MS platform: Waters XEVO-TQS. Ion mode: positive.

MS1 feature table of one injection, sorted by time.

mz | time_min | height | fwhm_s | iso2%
800.111 | 5.61 | 1.2e7 | 73 | -
161.649 | 5.61 | 1.2e7 | 8 | -
516.362 | 5.61 | 1.1e7 | 10 | -
161.841 | 5.63 | 1.3e7 | 23 | -
622.170 | 5.63 | 1.3e7 | 8 | -
341.861 | 5.63 | 1.2e7 | 5 | -
577.876 | 5.63 | 1.1e7 | 14 | -
161.713 | 5.64 | 1.4e7 | 12 | -
161.777 | 5.64 | 1.3e7 | 26 | -
533.965 | 5.64 | 1.2e7 | 7 | -
799.407 | 5.66 | 1.6e7 | 169 | -
341.925 | 5.66 | 1.4e7 | 7 | -
542.094 | 5.66 | 1.1e7 | 20 | -
490.117 | 5.68 | 1.1e7 | 8 | -
401.971 | 5.72 | 1.3e7 | 34 | -
799.983 | 5.72 | 1.3e7 | 20 | -
542.222 | 5.72 | 1.3e7 | 14 | -
610.201 | 5.72 | 1.2e7 | 22 | -
686.435 | 5.73 | 1.1e7 | 14 | -
490.181 | 5.75 | 1.2e7 | 17 | -
341.541 | 5.75 | 1.2e7 | 6 | -
578.388 | 5.75 | 1.1e7 | 14 | -
610.073 | 5.79 | 1.4e7 | 56 | -
402.163 | 5.79 | 1.3e7 | 32 | -
831.538 | 5.79 | 1.2e7 | 13 | -
761.131 | 5.79 | 1.2e7 | 11 | -
445.949 | 5.79 | 1.2e7 | 8 | -
799.535 | 5.80 | 1.4e7 | 133 | -
799.727 | 5.80 | 1.4e7 | 119 | -
239.818 | 5.80 | 1.4e7 | 24 | -
799.919 | 5.80 | 1.4e7 | 42 | -
799.791 | 5.82 | 1.4e7 | 98 | -
622.106 | 5.82 | 1.3e7 | 12 | -
252.493 | 5.82 | 1.2e7 | 14 | -
162.225 | 5.84 | 1.3e7 | 11 | -
490.245 | 5.84 | 1.2e7 | 8 | -
577.940 | 5.84 | 1.2e7 | 10 | -
516.426 | 5.84 | 1.1e7 | 11 | -
516.042 | 5.86 | 1.2e7 | 28 | -
799.343 | 5.87 | 1.6e7 | 180 | -
542.414 | 5.87 | 1.2e7 | 22 | -
833.138 | 5.91 | 1.2e7 | 10 | -
609.689 | 5.93 | 1.4e7 | 84 | -
833.074 | 5.93 | 1.2e7 | 11 | -
609.753 | 5.94 | 1.2e7 | 24 | -
387.760 | 5.94 | 1.1e7 | 11 | -
161.713 | 5.98 | 1.3e7 | 17 | -
622.298 | 5.98 | 1.2e7 | 14 | -
402.099 | 6.00 | 1.3e7 | 53 | -
402.419 | 6.01 | 1.3e7 | 28 | -
239.818 | 6.01 | 1.3e7 | 16 | -
446.013 | 6.01 | 1.3e7 | 13 | -
622.106 | 6.01 | 1.1e7 | 6 | -
144.875 | 6.03 | 1.3e7 | 8 | -
610.009 | 6.05 | 1.4e7 | 72 | -
402.035 | 6.05 | 1.3e7 | 29 | -
686.435 | 6.05 | 1.1e7 | 6 | -
799.279 | 6.07 | 1.5e7 | 135 | -
761.131 | 6.07 | 1.2e7 | 12 | -
833.010 | 6.09 | 1.2e7 | 13 | -
832.946 | 6.10 | 1.6e7 | 98 | -
799.663 | 6.10 | 1.5e7 | 91 | -
831.538 | 6.12 | 1.3e7 | 24 | -
798.319 | 6.12 | 1.2e7 | 10 | -
609.817 | 6.14 | 1.4e7 | 18 | -
515.914 | 6.16 | 1.6e7 | 52 | -
358.249 | 6.16 | 1.4e7 | 59 | -
622.170 | 6.16 | 1.2e7 | 21 | -
534.413 | 6.16 | 1.2e7 | 10 | -
162.225 | 6.17 | 1.3e7 | 11 | -
542.222 | 6.17 | 1.2e7 | 14 | -
666.272 | 6.17 | 1.2e7 | 8 | -
799.855 | 6.23 | 1.3e7 | 13 | -
268.498 | 6.24 | 1.3e7 | 14 | -
799.919 | 6.24 | 1.3e7 | 14 | -
750.954 | 6.24 | 1.2e7 | 5 | -
799.791 | 6.26 | 1.3e7 | 10 | -
239.818 | 6.28 | 1.6e7 | 20 | -
533.901 | 6.28 | 1.3e7 | 6 | -
356.393 | 6.28 | 1.2e7 | 8 | -
341.349 | 6.30 | 1.1e7 | 7 | -
832.626 | 6.31 | 1.5e7 | 103 | -
622.298 | 6.31 | 1.4e7 | 15 | -
534.413 | 6.31 | 1.3e7 | 5 | -
833.458 | 6.31 | 1.2e7 | 10 | -
161.777 | 6.33 | 1.4e7 | 19 | -
750.890 | 6.35 | 1.4e7 | 6 | -
832.882 | 6.37 | 1.6e7 | 41 | -
490.053 | 6.37 | 1.4e7 | 12 | -
761.131 | 6.39 | 1.4e7 | 86 | -
490.245 | 6.39 | 1.3e7 | 30 | -
402.099 | 6.40 | 1.3e7 | 16 | -
832.946 | 6.42 | 1.5e7 | 29 | -
489.989 | 6.42 | 1.4e7 | 17 | -
761.195 | 6.42 | 1.4e7 | 48 | -
490.309 | 6.42 | 1.3e7 | 17 | -
832.498 | 6.44 | 1.5e7 | 26 | -
833.010 | 6.44 | 1.4e7 | 29 | -
402.355 | 6.44 | 1.3e7 | 25 | -
833.074 | 6.44 | 1.2e7 | 26 | -
683.362 | 6.46 | 1.4e7 | 42 | -
240.522 | 6.46 | 1.3e7 | 24 | -
761.259 | 6.46 | 1.2e7 | 19 | -
622.362 | 6.46 | 1.2e7 | 22 | -
356.457 | 6.47 | 1.6e7 | 191 | -
621.914 | 6.47 | 1.4e7 | 13 | -
751.018 | 6.47 | 1.2e7 | 6 | -
402.227 | 6.49 | 1.5e7 | 22 | -
490.053 | 6.51 | 1.2e7 | 6 | -
760.683 | 6.53 | 1.6e7 | 160 | -
609.881 | 6.56 | 1.2e7 | 28 | -
686.371 | 6.58 | 1.5e7 | 87 | -
831.538 | 6.58 | 1.3e7 | 5 | -
798.383 | 6.61 | 1.5e7 | 175 | -
799.343 | 6.61 | 1.5e7 | 4 | -
445.949 | 6.61 | 1.3e7 | 12 | -
534.477 | 6.61 | 1.2e7 | 7 | -
750.890 | 6.63 | 1.5e7 | 18 | -
339.621 | 6.63 | 1.4e7 | 16 | -
610.137 | 6.63 | 1.4e7 | 10 | -
799.983 | 6.63 | 1.3e7 | 5 | -
459.839 | 6.63 | 1.3e7 | 20 | -
339.557 | 6.67 | 1.3e7 | 21 | -
402.163 | 6.70 | 1.5e7 | 34 | -
145.067 | 6.74 | 1.3e7 | 7 | -
533.773 | 6.76 | 1.2e7 | 10 | -
760.811 | 6.77 | 1.6e7 | 149 | -
761.067 | 6.77 | 1.5e7 | 134 | -
609.945 | 6.77 | 1.3e7 | 8 | -
798.319 | 6.77 | 1.3e7 | 6 | -
751.082 | 6.77 | 1.3e7 | 26 | -
832.882 | 6.77 | 1.3e7 | 14 | -
489.989 | 6.79 | 1.4e7 | 11 | -
343.910 | 6.79 | 1.2e7 | 12 | -
388.592 | 6.83 | 1.5e7 | 32 | -
760.939 | 6.84 | 1.6e7 | 144 | -
402.099 | 6.84 | 1.4e7 | 29 | -
339.429 | 6.84 | 1.2e7 | 8 | -
145.003 | 6.86 | 1.3e7 | 15 | -
145.131 | 6.86 | 1.3e7 | 7 | -
446.141 | 6.86 | 1.2e7 | 11 | -
144.875 | 6.88 | 1.2e7 | 8 | -
622.042 | 6.90 | 1.5e7 | 30 | -
798.447 | 6.90 | 1.5e7 | 46 | -
799.343 | 6.90 | 1.4e7 | 26 | -
144.939 | 6.90 | 1.3e7 | 12 | -
799.279 | 6.90 | 1.2e7 | 12 | -
799.215 | 6.93 | 1.3e7 | 11 | -
489.797 | 6.93 | 1.2e7 | 7 | -
609.817 | 6.95 | 1.3e7 | 14 | -
832.306 | 6.97 | 1.3e7 | 11 | -
401.971 | 6.99 | 1.1e7 | 8 | -
402.355 | 7.00 | 1.4e7 | 15 | -
710.118 | 7.06 | 1.4e7 | 5 | -
798.319 | 7.06 | 1.4e7 | 16 | -
356.521 | 7.06 | 1.3e7 | 21 | -
683.362 | 7.06 | 1.3e7 | 16 | -
430.329 | 7.06 | 1.2e7 | 10 | -
665.952 | 7.09 | 1.4e7 | 12 | -
446.013 | 7.09 | 1.3e7 | 49 | -
240.522 | 7.11 | 1.2e7 | 10 | -
118.049 | 7.13 | 1.5e7 | 8 | -
445.885 | 7.13 | 1.5e7 | 42 | -
750.570 | 7.13 | 1.4e7 | 14 | -
489.861 | 7.13 | 1.4e7 | 5 | -
445.949 | 7.14 | 1.3e7 | 23 | -
445.821 | 7.14 | 1.3e7 | 8 | -
430.586 | 7.20 | 1.2e7 | 12 | -
144.875 | 7.21 | 1.4e7 | 22 | -
533.773 | 7.27 | 1.4e7 | 8 | -
117.857 | 7.27 | 1.4e7 | 4 | -
487.749 | 7.27 | 1.2e7 | 8 | -
343.654 | 7.28 | 1.3e7 | 15 | -
402.163 | 7.30 | 1.3e7 | 25 | -
534.477 | 7.30 | 1.3e7 | 15 | -
430.521 | 7.32 | 1.3e7 | 16 | -
402.099 | 7.32 | 1.2e7 | 8 | -
339.365 | 7.34 | 1.3e7 | 12 | -
751.210 | 7.36 | 1.6e7 | 79 | -
489.797 | 7.36 | 1.3e7 | 13 | -
750.698 | 7.37 | 1.6e7 | 142 | -
761.003 | 7.37 | 1.6e7 | 150 | -
402.227 | 7.37 | 1.5e7 | 49 | -
118.305 | 7.39 | 1.4e7 | 10 | -
446.077 | 7.39 | 1.4e7 | 21 | -
402.419 | 7.39 | 1.2e7 | 5 | -
402.035 | 7.41 | 1.5e7 | 18 | -
144.747 | 7.43 | 1.3e7 | 12 | -
750.890 | 7.44 | 1.6e7 | 140 | -
326.561 | 7.44 | 1.4e7 | 10 | -
798.383 | 7.44 | 1.2e7 | 11 | -
665.888 | 7.44 | 1.1e7 | 10 | -
343.910 | 7.46 | 1.5e7 | 65 | -
145.067 | 7.46 | 1.5e7 | 12 | -
751.274 | 7.46 | 1.3e7 | 41 | -
533.709 | 7.46 | 1.1e7 | 17 | -
430.393 | 7.48 | 1.4e7 | 11 | -
430.586 | 7.48 | 1.3e7 | 11 | -
402.355 | 7.48 | 1.2e7 | 6 | -
344.038 | 7.50 | 1.4e7 | 49 | -
144.683 | 7.50 | 1.3e7 | 6 | -
686.307 | 7.51 | 1.4e7 | 11 | -
751.146 | 7.51 | 1.4e7 | 75 | -
161.584 | 7.51 | 1.3e7 | 23 | -
445.949 | 7.53 | 1.4e7 | 18 | -
446.141 | 7.53 | 1.4e7 | 7 | -
402.099 | 7.53 | 1.2e7 | 5 | -
622.426 | 7.55 | 1.5e7 | 60 | -
343.718 | 7.55 | 1.5e7 | 64 | -
326.498 | 7.55 | 1.3e7 | 10 | -
750.570 | 7.55 | 1.3e7 | 17 | -
446.205 | 7.57 | 1.4e7 | 7 | -
362.730 | 7.58 | 1.3e7 | 12 | -
117.857 | 7.60 | 1.4e7 | 24 | -
343.654 | 7.64 | 1.4e7 | 40 | -
326.369 | 7.64 | 1.3e7 | 18 | -
388.528 | 7.64 | 1.3e7 | 20 | -
239.882 | 7.66 | 1.2e7 | 13 | -
250.381 | 7.67 | 1.5e7 | 118 | -
326.946 | 7.69 | 1.4e7 | 29 | -
326.433 | 7.69 | 1.2e7 | 16 | -
344.102 | 7.69 | 1.2e7 | 10 | -
145.003 | 7.73 | 1.5e7 | 121 | -
144.811 | 7.73 | 1.4e7 | 110 | -
387.888 | 7.73 | 1.4e7 | 24 | -
798.447 | 7.73 | 1.2e7 | 13 | -
145.131 | 7.74 | 1.6e7 | 88 | -
149.932 | 7.74 | 1.6e7 | 5 | -
145.067 | 7.74 | 1.6e7 | 88 | -
343.846 | 7.74 | 1.6e7 | 94 | -
489.797 | 7.74 | 1.5e7 | 99 | -
144.939 | 7.74 | 1.5e7 | 105 | -
446.077 | 7.74 | 1.5e7 | 36 | -
144.683 | 7.74 | 1.3e7 | 7 | -
144.747 | 7.74 | 1.3e7 | 21 | -
150.060 | 7.76 | 1.5e7 | 5 | -
322.656 | 7.76 | 1.3e7 | 64 | -
710.310 | 7.76 | 1.3e7 | 18 | -
445.821 | 7.76 | 1.2e7 | 11 | -
754.154 | 7.78 | 1.3e7 | 5 | -
343.526 | 7.78 | 1.2e7 | 5 | -
339.365 | 7.80 | 1.6e7 | 53 | -
342.181 | 7.80 | 1.4e7 | 15 | -
402.291 | 7.80 | 1.1e7 | 6 | -
402.035 | 7.81 | 1.6e7 | 19 | -
402.163 | 7.81 | 1.4e7 | 10 | -
339.301 | 7.81 | 1.2e7 | 13 | -
401.907 | 7.81 | 1.2e7 | 11 | -
401.971 | 7.83 | 1.1e7 | 13 | -
446.141 | 7.85 | 1.4e7 | 30 | -
326.754 | 7.85 | 1.4e7 | 20 | -
709.862 | 7.85 | 1.2e7 | 11 | -
235.528 | 7.89 | 1.3e7 | 10 | -
322.785 | 7.90 | 1.5e7 | 33 | -
533.709 | 7.92 | 1.5e7 | 82 | -
622.490 | 7.92 | 1.5e7 | 94 | -
760.491 | 7.92 | 1.4e7 | 24 | -
233.480 | 7.94 | 1.3e7 | 10 | -
750.570 | 7.96 | 1.3e7 | 6 | -
251.277 | 7.97 | 1.5e7 | 114 | -
621.786 | 7.97 | 1.5e7 | 51 | -
343.782 | 7.97 | 1.5e7 | 76 | -
162.289 | 7.97 | 1.3e7 | 13 | -
402.291 | 7.97 | 1.2e7 | 8 | -
446.205 | 7.99 | 1.4e7 | 83 | -
326.561 | 8.01 | 1.6e7 | 48 | -
326.882 | 8.01 | 1.3e7 | 13 | -
343.590 | 8.01 | 1.2e7 | 10 | -
709.925 | 8.03 | 1.5e7 | 86 | -
446.269 | 8.03 | 1.4e7 | 81 | -
326.433 | 8.03 | 1.4e7 | 38 | -
343.974 | 8.03 | 1.4e7 | 66 | -
340.133 | 8.03 | 1.4e7 | 26 | -
322.528 | 8.03 | 1.3e7 | 31 | -
327.074 | 8.03 | 1.2e7 | 8 | -
117.857 | 8.05 | 1.6e7 | 48 | -
325.025 | 8.06 | 1.6e7 | 65 | -
754.282 | 8.06 | 1.4e7 | 65 | -
326.626 | 8.06 | 1.4e7 | 63 | -
578.580 | 8.06 | 1.3e7 | 16 | -
322.913 | 8.06 | 1.3e7 | 38 | -
685.731 | 8.06 | 1.2e7 | 14 | -
235.528 | 8.10 | 1.4e7 | 65 | -
402.163 | 8.10 | 1.3e7 | 65 | -
534.541 | 8.10 | 1.2e7 | 8 | -
324.321 | 8.10 | 1.2e7 | 7 | -
534.477 | 8.12 | 1.6e7 | 104 | -
710.054 | 8.12 | 1.5e7 | 104 | -
754.026 | 8.12 | 1.4e7 | 69 | -
322.592 | 8.12 | 1.2e7 | 15 | -
118.305 | 8.13 | 1.6e7 | 89 | -
709.798 | 8.13 | 1.4e7 | 51 | -
387.888 | 8.13 | 1.3e7 | 7 | -
161.584 | 8.15 | 1.4e7 | 70 | -
322.849 | 8.15 | 1.4e7 | 48 | -
445.949 | 8.15 | 1.3e7 | 22 | -
326.690 | 8.17 | 1.6e7 | 64 | -
180.855 | 8.17 | 1.6e7 | 79 | -
144.875 | 8.17 | 1.5e7 | 100 | -
710.374 | 8.17 | 1.4e7 | 71 | -
577.684 | 8.17 | 1.3e7 | 20 | -
683.426 | 8.17 | 1.2e7 | 13 | -
149.868 | 8.19 | 1.5e7 | 62 | -
709.990 | 8.19 | 1.4e7 | 90 | -
144.683 | 8.19 | 1.3e7 | 48 | -
326.754 | 8.19 | 1.2e7 | 28 | -
401.971 | 8.20 | 1.2e7 | 13 | -
402.355 | 8.20 | 1.2e7 | 12 | -
240.202 | 8.24 | 1.5e7 | 54 | -
326.946 | 8.24 | 1.5e7 | 23 | -
322.721 | 8.24 | 1.4e7 | 55 | -
446.397 | 8.24 | 1.2e7 | 10 | -
253.261 | 8.26 | 1.6e7 | 125 | -
234.184 | 8.27 | 1.5e7 | 46 | -
446.333 | 8.27 | 1.4e7 | 63 | -
754.346 | 8.27 | 1.2e7 | 15 | -
117.793 | 8.27 | 1.2e7 | 5 | -
322.592 | 8.27 | 1.2e7 | 8 | -
534.541 | 8.29 | 1.5e7 | 50 | -
622.554 | 8.31 | 1.4e7 | 46 | -
162.289 | 8.33 | 1.4e7 | 43 | -
240.074 | 8.33 | 1.3e7 | 41 | -
665.760 | 8.33 | 1.3e7 | 46 | -
145.195 | 8.35 | 1.3e7 | 53 | -
325.089 | 8.35 | 1.3e7 | 19 | -
343.974 | 8.35 | 1.3e7 | 11 | -
666.528 | 8.35 | 1.1e7 | 8 | -
710.118 | 8.36 | 1.6e7 | 118 | -
710.438 | 8.36 | 1.3e7 | 52 | -
402.291 | 8.36 | 1.3e7 | 43 | -
388.400 | 8.36 | 1.2e7 | 10 | -
118.113 | 8.40 | 1.6e7 | 105 | -
446.141 | 8.42 | 1.5e7 | 55 | -
445.949 | 8.42 | 1.5e7 | 50 | -
236.168 | 8.43 | 1.3e7 | 47 | -
798.063 | 8.43 | 1.1e7 | 7 | -
387.952 | 8.43 | 1.1e7 | 14 | -
751.210 | 8.43 | 1.1e7 | 6 | -
578.516 | 8.45 | 1.6e7 | 94 | -
578.580 | 8.45 | 1.4e7 | 47 | -
490.501 | 8.45 | 1.4e7 | 54 | -
339.429 | 8.45 | 1.3e7 | 21 | -
798.127 | 8.45 | 1.3e7 | 38 | -
233.480 | 8.47 | 1.5e7 | 66 | -
709.862 | 8.47 | 1.4e7 | 62 | -
710.502 | 8.47 | 1.1e7 | 34 | -
322.977 | 8.47 | 1.1e7 | 17 | -
240.010 | 8.47 | 1.1e7 | 8 | -
490.437 | 8.49 | 1.5e7 | 75 | -
754.218 | 8.49 | 1.4e7 | 67 | -
754.410 | 8.49 | 1.2e7 | 14 | -
457.727 | 8.49 | 1.2e7 | 16 | -
117.985 | 8.50 | 1.6e7 | 111 | -
446.013 | 8.52 | 1.4e7 | 85 | -
445.885 | 8.52 | 1.4e7 | 66 | -
233.416 | 8.52 | 1.2e7 | 15 | -
149.932 | 8.54 | 1.6e7 | 59 | -
149.996 | 8.54 | 1.5e7 | 54 | -
149.740 | 8.54 | 1.4e7 | 49 | -
665.696 | 8.54 | 1.1e7 | 28 | -
150.060 | 8.56 | 1.6e7 | 72 | -
665.952 | 8.56 | 1.6e7 | 100 | -
117.793 | 8.56 | 1.4e7 | 28 | -
754.346 | 8.56 | 1.3e7 | 31 | -
326.561 | 8.56 | 1.2e7 | 13 | -
149.676 | 8.56 | 1.1e7 | 29 | -
797.999 | 8.56 | 1.1e7 | 10 | -
343.910 | 8.56 | 1.0e7 | 15 | -
754.154 | 8.57 | 1.5e7 | 70 | -
666.528 | 8.57 | 1.2e7 | 28 | -
322.592 | 8.57 | 1.1e7 | 19 | -
666.592 | 8.57 | 1.1e7 | 6 | -
666.464 | 8.59 | 1.4e7 | 66 | -
753.962 | 8.59 | 1.4e7 | 38 | -
322.913 | 8.61 | 1.2e7 | 11 | -
240.394 | 8.63 | 1.1e7 | 30 | -
181.175 | 8.64 | 1.6e7 | 75 | -
240.330 | 8.64 | 1.2e7 | 26 | -
144.619 | 8.64 | 1.2e7 | 31 | -
750.570 | 8.64 | 1.0e7 | 5 | -
326.369 | 8.64 | 9.8e6 | 8 | -
445.821 | 8.66 | 1.4e7 | 46 | -
753.898 | 8.66 | 1.2e7 | 46 | -
753.770 | 8.66 | 1.2e7 | 17 | -
326.882 | 8.66 | 1.1e7 | 13 | -
514.954 | 8.66 | 1.1e7 | 13 | -
179.382 | 8.68 | 1.3e7 | 26 | -
578.644 | 8.68 | 1.1e7 | 11 | -
181.239 | 8.70 | 1.5e7 | 70 | -
710.246 | 8.70 | 1.5e7 | 89 | -
180.599 | 8.70 | 1.2e7 | 7 | -
798.255 | 8.70 | 1.1e7 | 19 | -
798.447 | 8.70 | 1.0e7 | 19 | -
686.115 | 8.70 | 9.9e6 | 8 | -
490.373 | 8.72 | 1.6e7 | 141 | -
181.047 | 8.73 | 1.6e7 | 76 | -
180.727 | 8.73 | 1.5e7 | 73 | -
117.729 | 8.73 | 1.4e7 | 40 | -
797.999 | 8.73 | 1.3e7 | 16 | -
515.018 | 8.73 | 1.1e7 | 7 | -
